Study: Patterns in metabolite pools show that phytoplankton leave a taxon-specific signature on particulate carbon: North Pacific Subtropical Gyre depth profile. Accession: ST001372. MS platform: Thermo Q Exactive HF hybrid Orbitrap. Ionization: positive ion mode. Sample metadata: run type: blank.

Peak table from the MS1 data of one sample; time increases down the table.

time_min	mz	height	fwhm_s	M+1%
0.91	273.097	7.9e4	3	-
0.91	140.034	6.3e4	1	-
0.91	261.095	4.9e4	1	-
0.91	108.081	4.6e4	2	-
0.92	110.522	1.9e5	2	-
0.92	191.092	1.5e5	2	-
0.92	291.108	6.5e4	4	-
0.92	133.086	5.4e5	2	-
0.92	194.139	4.1e5	2	-
0.92	235.049	3.9e5	2	-
0.92	136.052	3.5e5	2	-
0.92	115.539	3.0e5	2	-
0.92	240.144	2.5e5	2	-
0.92	202.033	2.1e5	2	-
0.92	157.105	1.8e5	2	-
0.92	372.240	1.8e5	1	-
0.92	124.544	1.6e5	2	-
0.92	287.074	1.5e5	2	-
0.92	247.082	1.4e5	2	-
0.92	243.059	1.4e5	2	-
0.92	184.118	1.4e5	2	-
0.92	259.032	1.3e5	2	-
0.92	205.016	1.3e5	2	-
0.92	235.165	1.2e5	2	-
0.92	167.023	1.2e5	2	-
0.92	123.525	1.1e5	2	-
0.92	217.086	1.1e5	2	-
0.92	303.105	9.5e4	4	-
0.92	283.139	9.1e4	2	-
0.92	205.069	8.9e4	1	-
0.92	252.145	7.3e4	3	-
0.92	240.161	7.0e4	1	-
0.92	218.005	7.0e4	2	-
0.92	198.008	6.5e4	1	-
0.92	282.119	5.2e4	1	-
0.92	361.113	4.9e4	2	-
0.92	145.050	4.6e4	4	-
0.93	163.097	1.5e5	2	-
0.93	298.150	8.4e4	3	-
0.93	144.542	7.6e4	2	-
